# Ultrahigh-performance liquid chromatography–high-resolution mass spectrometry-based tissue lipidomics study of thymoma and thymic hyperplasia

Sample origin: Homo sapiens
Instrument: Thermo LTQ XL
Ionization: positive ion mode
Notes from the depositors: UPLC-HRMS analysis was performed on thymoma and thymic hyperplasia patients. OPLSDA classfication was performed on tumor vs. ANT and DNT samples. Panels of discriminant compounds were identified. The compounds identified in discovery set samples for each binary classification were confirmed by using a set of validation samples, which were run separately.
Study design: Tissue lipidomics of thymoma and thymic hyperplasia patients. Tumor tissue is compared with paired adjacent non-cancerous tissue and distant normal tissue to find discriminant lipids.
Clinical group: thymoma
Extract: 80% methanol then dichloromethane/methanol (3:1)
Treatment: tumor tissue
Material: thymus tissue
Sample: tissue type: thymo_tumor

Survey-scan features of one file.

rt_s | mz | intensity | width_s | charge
59 | 794.542 | 2.0e4 | 9 | -
59 | 446.418 | 1.9e4 | 4 | -
60 | 380.336 | 6.0e4 | 6 | -
60 | 387.320 | 3.9e4 | 4 | -
60 | 339.289 | 3.6e4 | 5 | -
60 | 120.078 | 3.3e4 | 6 | -
60 | 414.356 | 2.2e4 | 4 | -
60 | 419.292 | 1.9e4 | 7 | -
60 | 461.277 | 1.6e4 | 7 | -
60 | 370.403 | 1.5e4 | 4 | -
60 | 198.631 | 1.5e4 | 13 | -
61 | 556.337 | 1.0e5 | 5 | 1
61 | 254.248 | 9.8e4 | 5 | -
61 | 336.310 | 5.8e4 | 4 | -
61 | 312.362 | 5.7e4 | 4 | -
61 | 482.402 | 5.4e4 | 5 | 1
61 | 503.331 | 5.1e4 | 5 | -
61 | 352.295 | 4.9e4 | 6 | -
61 | 399.320 | 3.8e4 | 6 | -
61 | 480.256 | 3.4e4 | 6 | -
61 | 447.297 | 3.1e4 | 6 | -
61 | 1035.638 | 2.4e4 | 6 | -
61 | 480.363 | 2.2e4 | 4 | -
61 | 531.273 | 1.6e4 | 4 | -
62 | 402.393 | 1.4e5 | 5 | 1
62 | 423.320 | 1.2e5 | 6 | 1
62 | 533.501 | 6.1e4 | 4 | 1
62 | 985.622 | 4.3e4 | 5 | 1
62 | 425.281 | 2.7e4 | 6 | -
62 | 326.377 | 2.1e4 | 4 | -
62 | 389.290 | 1.8e4 | 6 | -
63 | 128.070 | 1.5e5 | 7 | -
63 | 383.326 | 7.9e4 | 7 | 1
63 | 438.377 | 6.1e4 | 6 | 1
63 | 459.306 | 5.2e4 | 5 | -
63 | 413.336 | 5.2e4 | 6 | -
63 | 316.230 | 2.1e4 | 7 | -
63 | 292.284 | 1.5e4 | 4 | -
64 | 126.102 | 1.1e5 | 17 | -
64 | 188.175 | 1.0e5 | 9 | -
64 | 1080.632 | 2.8e4 | 5 | 1
64 | 415.280 | 2.8e4 | 6 | -
64 | 964.641 | 1.9e4 | 5 | 2
65 | 583.322 | 1.7e5 | 5 | 1
65 | 510.353 | 8.2e4 | 6 | 1
65 | 394.351 | 5.4e4 | 6 | 1
65 | 425.134 | 5.1e4 | 26 | -
65 | 263.237 | 4.2e4 | 7 | -
65 | 574.384 | 4.1e4 | 7 | 1
65 | 581.499 | 2.9e4 | 5 | 1
65 | 330.299 | 2.8e4 | 4 | -
65 | 384.346 | 2.1e4 | 16 | -
65 | 639.287 | 1.9e4 | 5 | -
66 | 411.357 | 1.1e5 | 5 | -
66 | 314.341 | 6.3e4 | 5 | -
66 | 350.325 | 5.9e4 | 5 | 1
66 | 130.086 | 4.3e4 | 15 | -
66 | 368.260 | 2.5e4 | 5 | -
66 | 443.328 | 2.2e4 | 6 | 1
66 | 518.367 | 2.2e4 | 5 | -
66 | 274.267 | 2.0e4 | 7 | -
66 | 650.436 | 1.9e4 | 5 | -
66 | 672.522 | 1.7e4 | 7 | 1
66 | 454.388 | 1.3e5 | 5 | 1
66 | 370.366 | 2.7e4 | 5 | -
66 | 102.091 | 2.1e4 | 10 | -
67 | 464.312 | 4.7e4 | 6 | 1
67 | 920.611 | 3.3e4 | 5 | 2
67 | 457.372 | 2.9e4 | 6 | -
67 | 628.496 | 2.4e4 | 7 | 1
67 | 354.335 | 2.2e4 | 8 | -
67 | 600.399 | 1.9e4 | 6 | 1
67 | 284.330 | 1.7e4 | 5 | -
67 | 468.306 | 1.7e4 | 9 | -
68 | 102.127 | 1.6e5 | 8 | -
68 | 558.354 | 1.5e5 | 5 | 1
68 | 328.295 | 7.2e4 | 5 | -
68 | 391.283 | 6.8e4 | 15 | -
68 | 104.070 | 5.5e4 | 12 | -
68 | 584.470 | 4.0e4 | 5 | -
68 | 237.091 | 3.4e4 | 7 | -
68 | 898.597 | 2.4e4 | 8 | 2
68 | 449.346 | 2.3e4 | 8 | -
68 | 401.282 | 2.2e4 | 5 | -
68 | 294.279 | 2.0e4 | 6 | -
68 | 366.250 | 1.8e4 | 4 | -
69 | 270.315 | 1.3e5 | 6 | 1
69 | 460.268 | 1.2e5 | 4 | 1
69 | 480.402 | 5.0e4 | 6 | 1
69 | 540.444 | 4.4e4 | 6 | 1
69 | 876.585 | 3.5e4 | 6 | 2
69 | 504.298 | 3.4e4 | 10 | -
69 | 452.393 | 3.0e4 | 9 | -
69 | 117.138 | 2.0e4 | 5 | -
69 | 623.449 | 1.7e4 | 4 | 2
69 | 645.463 | 1.6e4 | 4 | -
70 | 535.518 | 1.2e5 | 3 | -
70 | 854.572 | 4.5e4 | 6 | 2
70 | 496.419 | 3.7e4 | 7 | 1
70 | 832.558 | 3.2e4 | 6 | 2
